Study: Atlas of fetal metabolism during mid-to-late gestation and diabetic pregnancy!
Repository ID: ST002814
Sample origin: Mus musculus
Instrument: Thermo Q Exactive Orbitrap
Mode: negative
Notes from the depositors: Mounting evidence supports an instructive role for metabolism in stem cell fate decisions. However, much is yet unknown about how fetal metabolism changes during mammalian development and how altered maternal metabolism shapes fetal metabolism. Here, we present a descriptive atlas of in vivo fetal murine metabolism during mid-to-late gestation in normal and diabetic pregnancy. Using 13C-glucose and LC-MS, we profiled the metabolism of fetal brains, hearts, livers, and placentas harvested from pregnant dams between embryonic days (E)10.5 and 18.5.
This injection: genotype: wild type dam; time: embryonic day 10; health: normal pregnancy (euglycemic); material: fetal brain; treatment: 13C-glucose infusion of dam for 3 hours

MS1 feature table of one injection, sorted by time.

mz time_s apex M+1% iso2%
216.9134 686 1.4e4 - -
169.0851 686 1.3e4 - -
236.9195 686 1.3e4 - -
156.0281 686 1.3e4 - -
312.8470 686 1.2e4 - -
241.8681 686 1.2e4 - -
134.9234 686 1.1e4 - -
360.9680 690 3.0e4 - -
168.9889 690 3.0e4 - -
127.0128 690 1.6e4 - -
582.0325 693 6.0e4 47 -
585.0426 693 5.8e4 - -
156.0029 693 4.4e4 - -
187.1182 693 3.3e4 - -
252.9224 693 2.9e4 - -
218.0286 693 2.7e4 - -
184.9507 693 2.1e4 - -
584.0388 693 2.0e4 - -
622.9877 693 1.5e4 - -
234.9117 693 1.1e4 - -
601.0056 697 4.3e4 - -
289.0079 697 2.6e4 - -
271.4709 700 1.2e5 32 -
159.1118 700 5.6e4 - -
565.9284 700 3.7e4 - -
524.9890 700 2.6e4 49 -
182.9788 700 2.6e4 - -
182.8956 700 2.6e4 - -
199.1041 700 1.4e4 - -
548.9650 700 1.2e4 - -
114.9497 700 1.2e4 - -
301.0525 700 1.1e4 - -
543.9474 704 2.7e5 33 16
233.0283 704 1.9e5 - -
145.0121 704 7.8e4 - -
234.0316 704 6.4e4 - -
235.0351 704 5.4e4 - -
236.0383 704 5.2e4 - -
279.0706 704 2.5e4 - -
546.9578 704 2.4e4 55 -
641.9230 704 2.2e4 - -
526.9959 704 1.5e4 - -
559.9251 704 1.5e4 - -
663.9066 704 1.4e4 - -
182.9283 704 1.2e4 - -
182.9400 707 2.1e4 - -
237.0895 707 1.4e4 - -
184.9356 707 1.4e4 - -
240.8879 707 1.4e4 - -
272.4692 707 1.3e4 - -
587.9114 707 1.2e4 - -
171.0278 711 1.3e5 - -
173.0345 711 6.1e4 - -
196.8928 711 5.6e4 - -
172.0310 711 4.1e4 - -
127.0380 711 2.7e4 - -
187.9032 711 1.7e4 - -
274.8702 711 1.6e4 - -
258.8898 711 1.5e4 - -
174.0384 711 1.5e4 - -
106.9418 711 1.0e4 - -
140.9808 714 1.0e5 - -
273.8811 714 5.6e4 - -
286.0111 714 3.6e4 - -
216.8517 714 3.2e4 - -
99.9238 714 2.9e4 - -
274.8785 714 2.3e4 - -
123.9444 714 2.2e4 - -
139.9732 714 1.7e4 - -
273.8891 714 1.5e4 - -
195.9115 714 1.2e4 - -
195.9037 718 2.6e5 8 3
117.9267 718 2.3e5 7 -
143.9135 718 1.9e5 - -
192.9094 718 8.6e4 - -
196.9012 718 6.4e4 - -
485.1950 718 4.6e4 24 -
350.8579 718 3.5e4 - -
290.0272 718 2.1e4 - -
144.9138 718 2.0e4 - -
194.9500 718 1.7e4 - -
134.9710 718 1.7e4 - -
156.9190 718 1.7e4 - -
312.0090 718 1.7e4 - -
272.0167 718 1.5e4 - -
270.8866 718 1.3e4 - -
421.1200 718 1.2e4 - -
294.9022 718 1.2e4 - -
242.9119 718 1.1e4 - -
234.9242 718 1.1e4 - -
83.9923 718 1.0e4 - -
272.8813 721 2.7e5 - -
323.1435 721 1.8e5 14 -
114.9321 721 1.0e5 - -
188.9373 721 7.2e4 - -
156.9410 721 6.5e4 - -
118.9249 721 5.8e4 - -
136.9475 721 4.9e4 - -
180.9560 721 4.9e4 - -
250.9458 721 3.9e4 - -
246.9279 721 2.9e4 - -
290.8918 721 2.7e4 - -
116.9397 721 2.2e4 - -
268.0692 721 2.0e4 - -
138.9084 721 2.0e4 - -
264.9064 721 1.8e4 - -
158.9739 721 1.4e4 - -
300.9008 721 1.4e4 - -
312.9003 721 1.2e4 - -
214.9375 721 1.2e4 - -
282.9042 721 1.2e4 - -
122.9655 725 1.2e5 - -
140.9635 725 7.6e4 11 -
176.9400 725 5.3e4 - -
140.9761 725 5.1e4 - -
228.9299 725 3.3e4 - -
204.9111 725 3.2e4 - -
222.9132 725 3.2e4 - -
328.9225 725 3.0e4 - -
345.1252 725 2.9e4 - -
192.9174 725 2.9e4 - -
206.9478 725 2.9e4 - -
196.9267 725 2.8e4 - -
316.8876 725 2.6e4 - -
254.9173 725 2.5e4 - -
307.9929 725 1.6e4 - -
116.9309 725 1.6e4 - -
200.9408 725 1.5e4 - -
134.8926 725 1.4e4 - -
320.8930 725 1.2e4 - -
148.9599 725 1.2e4 - -
244.9037 725 1.2e4 - -
314.8839 725 1.2e4 - -
290.0146 725 1.1e4 - -
116.9299 725 1.1e4 - -
116.9127 728 2.3e4 - -
116.9414 728 2.0e4 - -
131.9918 728 1.7e4 - -
176.8934 728 1.4e4 - -
194.9380 728 1.3e4 - -
132.9822 728 1.2e4 - -
154.9577 728 1.1e4 - -
280.9019 728 1.0e4 - -
215.0453 732 1.2e4 - -
76.9895 732 1.1e4 - -
411.0864 732 1.1e4 - -
260.9084 732 1.0e4 - -
112.0020 735 1.1e5 - -
182.9349 735 8.1e4 - -
183.9866 735 7.5e4 - -
309.0506 735 2.5e4 - -
327.0291 735 2.4e4 - -
210.0025 735 2.3e4 - -
305.0347 735 2.0e4 - -
194.8739 735 1.8e4 - -
343.0609 735 1.5e4 - -
351.0071 735 1.4e4 - -
236.8854 735 1.2e4 - -
94.9911 739 9.4e4 - -
287.0368 739 6.5e4 - -
291.0530 739 5.5e4 - -
154.9451 739 5.1e4 - -
243.0793 739 4.6e4 - -
385.0131 739 3.8e4 - -
285.0360 739 3.6e4 - -
265.0432 739 3.4e4 - -
212.0868 739 3.2e4 - -
269.0589 739 2.8e4 - -
182.9447 739 2.7e4 - -
381.2003 739 2.7e4 - -
476.1415 739 2.2e4 - -
281.0200 739 2.0e4 - -
205.0843 739 1.8e4 - -
433.1282 739 1.7e4 - -
252.0797 739 1.6e4 - -
185.0886 742 3.0e5 - -
313.1834 742 2.7e5 - -
154.0600 742 1.9e5 - -
115.9187 742 1.6e5 - -
209.0070 742 1.4e5 9 -
203.0866 742 1.3e5 - -
245.0215 742 1.1e5 - -
229.0785 742 1.1e5 - -
331.1813 742 1.1e5 20 -
219.0642 742 7.9e4 - -
145.0766 742 7.6e4 - -
239.1381 742 7.4e4 16 -
145.1155 742 7.3e4 - -
433.1412 742 7.2e4 - -
251.0605 742 6.9e4 - -
145.0902 742 6.9e4 - -
243.0731 742 6.5e4 - -
241.0841 742 6.1e4 - -
356.1836 742 5.5e4 - -
353.1755 742 5.4e4 - -
146.0932 742 5.4e4 - -
291.2016 742 5.2e4 - -
411.1470 742 5.0e4 - -
118.0489 742 5.0e4 - -
223.0859 742 4.8e4 - -
269.0712 742 4.5e4 - -
371.1734 742 4.3e4 - -
334.1393 742 3.6e4 - -
347.1584 742 3.4e4 - -
419.1469 742 3.3e4 - -
258.9190 742 3.3e4 - -
351.1804 742 3.2e4 - -
201.0316 742 3.1e4 - -
145.0847 742 2.8e4 - -
281.0288 742 2.6e4 - -
156.0645 742 2.4e4 - -
340.1812 742 2.3e4 - -
427.1244 742 2.2e4 - -
293.1738 742 2.2e4 - -
175.0227 742 1.8e4 - -
278.9183 742 1.8e4 - -
267.0343 742 1.8e4 - -
301.0631 742 1.3e4 - -
170.9948 745 1.5e5 - -
100.9317 745 4.3e4 - -
198.9864 745 3.8e4 - -
195.0490 745 3.3e4 - -
345.0576 745 3.2e4 - -
532.1109 745 2.9e4 - -
139.0049 745 2.5e4 - -
184.0591 745 2.3e4 - -
233.1010 745 2.3e4 - -
336.8958 745 2.2e4 - -
343.0313 745 2.0e4 - -
188.0908 745 1.9e4 - -
361.1478 745 1.7e4 - -
170.0802 745 1.7e4 - -
226.1065 745 1.5e4 - -
245.0525 745 1.4e4 - -
188.9921 745 1.3e4 - -
187.0590 745 1.2e4 - -
242.1013 745 1.1e4 - -
319.9969 749 1.6e5 - -
462.0007 749 9.1e4 13 -
510.1127 749 6.1e4 32 31
553.1292 749 5.2e4 - -
461.9853 749 5.1e4 29 -
510.1280 749 4.6e4 - -
483.9816 749 4.4e4 - -
225.9973 749 2.5e4 - -
184.9508 749 2.2e4 - -
234.0025 749 1.7e4 - -
455.9931 749 1.5e4 - -
419.9844 752 2.8e5 21 -
418.0363 752 2.8e5 14 -
440.0177 752 2.2e5 14 -
424.0328 752 2.1e5 22 -
111.0067 752 1.9e5 13 -
110.0225 752 1.8e5 - -
128.5253 752 1.4e5 - -
146.0437 752 1.4e5 - -
685.0926 752 1.1e5 - -
488.1333 752 1.1e5 33 -
324.0731 752 1.0e5 24 -
358.0157 752 9.6e4 - -
502.0092 752 8.6e4 - -
531.1458 752 8.5e4 26 -
172.0594 752 8.3e4 - -
80.0151 752 7.2e4 - -
137.5305 752 7.0e4 - -
440.0048 752 6.1e4 - -
284.0390 752 6.0e4 - -
490.1209 752 5.9e4 - -
173.0069 752 5.5e4 - -
423.0359 752 5.5e4 - -
196.0592 752 5.1e4 - -
504.1110 752 4.5e4 - -
701.0587 752 4.1e4 - -
707.0671 752 4.0e4 - -
526.0916 752 3.7e4 - -
761.0853 752 3.5e4 - -
346.0559 752 3.3e4 - -
150.5201 752 2.9e4 - -
184.9873 752 2.8e4 - -
501.0131 752 2.5e4 - -
306.0625 752 2.3e4 - -
441.9940 752 2.1e4 - -
723.0383 752 2.1e4 - -
233.0283 752 2.1e4 - -
380.0262 752 2.0e4 - -
441.9661 752 1.8e4 - -
126.0540 752 1.7e4 - -
365.0128 752 1.7e4 - -
629.1221 752 1.6e4 - -
455.9812 752 1.4e4 - -
185.1162 752 1.3e4 - -
226.9518 752 1.1e4 - -
228.2029 752 1.0e4 - -
248.0782 752 1.0e4 - -
124.0383 752 1.0e4 - -
320.1210 755 2.0e5 - -
364.0235 755 1.9e5 13 -
342.0297 755 7.5e4 - -
320.0906 755 5.1e4 - -
358.0062 755 5.0e4 - -
679.0772 755 3.9e4 - -
379.9980 755 2.9e4 - -
140.0696 755 2.8e4 - -
446.0146 755 2.1e4 - -
503.9984 755 2.0e4 - -
457.0164 755 1.8e4 - -
250.1428 755 1.6e4 - -
191.0457 755 1.6e4 - -
189.0383 755 1.6e4 - -
729.0466 755 1.5e4 - -
213.1839 755 1.4e4 - -
386.0052 758 4.3e4 - -
364.0110 758 3.9e4 - -
575.1095 758 2.1e4 - -
463.9754 758 1.4e4 - -
183.1005 758 1.0e4 - -
182.9867 762 7.1e4 - -
138.9855 762 2.1e4 - -
350.8577 762 1.7e4 - -
113.0588 762 1.4e4 - -
379.9870 762 1.2e4 - -
198.9521 765 6.4e4 - -
184.9521 765 2.0e4 - -
290.8918 765 1.8e4 - -
116.9404 765 1.3e4 - -
112.9353 765 1.3e4 - -
319.0610 768 9.4e4 - -
182.9536 768 6.0e4 - -
494.1703 768 4.2e4 - -
516.1532 768 3.6e4 - -
276.9300 768 2.7e4 - -
182.9289 768 2.5e4 - -
538.1353 768 1.8e4 - -
341.1891 771 6.9e4 - -
182.9790 771 2.6e4 - -
341.1767 771 1.9e4 - -
411.0866 771 1.7e4 - -
363.1712 771 1.7e4 - -
173.1154 771 1.3e4 - -
262.1428 771 1.0e4 - -
173.0788 775 4.5e4 - -
295.0401 775 1.6e4 - -
309.0350 775 1.2e4 - -
347.0668 775 1.1e4 - -
355.0529 775 1.0e4 - -
369.1949 778 3.0e5 13 -
347.2133 778 2.4e5 14 -
271.0794 778 1.4e5 7 -
293.0611 778 1.4e5 7 -
384.1893 778 9.5e4 13 -
521.3234 778 8.4e4 23 -
178.0577 778 7.2e4 - -
257.0848 778 6.9e4 - -
315.0426 778 4.9e4 - -
445.1895 778 4.8e4 - -
156.0757 778 4.3e4 - -
211.0581 778 3.9e4 - -
362.1451 778 3.8e4 - -
369.1825 778 3.8e4 - -
543.3075 778 3.1e4 - -
343.0606 778 2.1e4 - -
619.3001 778 1.5e4 - -
385.1586 778 1.5e4 - -
377.0347 778 1.4e4 - -
391.0372 778 1.4e4 - -
504.1472 778 1.1e4 - -
273.0587 778 1.1e4 - -
435.1662 778 1.0e4 - -
235.0768 782 1.2e5 - -
213.0821 782 9.1e4 12 13
174.0998 782 8.4e4 - -
391.1769 782 7.3e4 16 -
279.0666 782 7.2e4 - -
154.9452 782 7.0e4 - -
229.0598 782 6.5e4 - -
253.0747 782 6.3e4 13 -
173.9554 782 6.0e4 - -
301.0483 782 5.9e4 - -
174.9526 782 3.9e4 - -
467.1716 782 3.8e4 - -
173.0961 782 3.5e4 - -
295.0312 782 3.3e4 - -
251.0922 782 3.1e4 - -
391.1642 782 2.7e4 - -
489.1545 782 2.4e4 - -
293.0489 782 2.3e4 - -
315.0301 782 2.0e4 - -
475.1597 782 1.9e4 - -
565.2892 782 1.9e4 - -
373.0629 782 1.8e4 - -
558.2993 782 1.5e4 - -
407.1399 782 1.5e4 - -
329.0690 782 1.4e4 - -
407.0457 782 1.4e4 - -
309.0259 782 1.3e4 - -
451.0397 782 1.2e4 - -
142.0852 782 1.2e4 - -
580.2824 782 1.1e4 - -
173.0766 785 5.0e4 - -
196.9739 785 3.5e4 - -
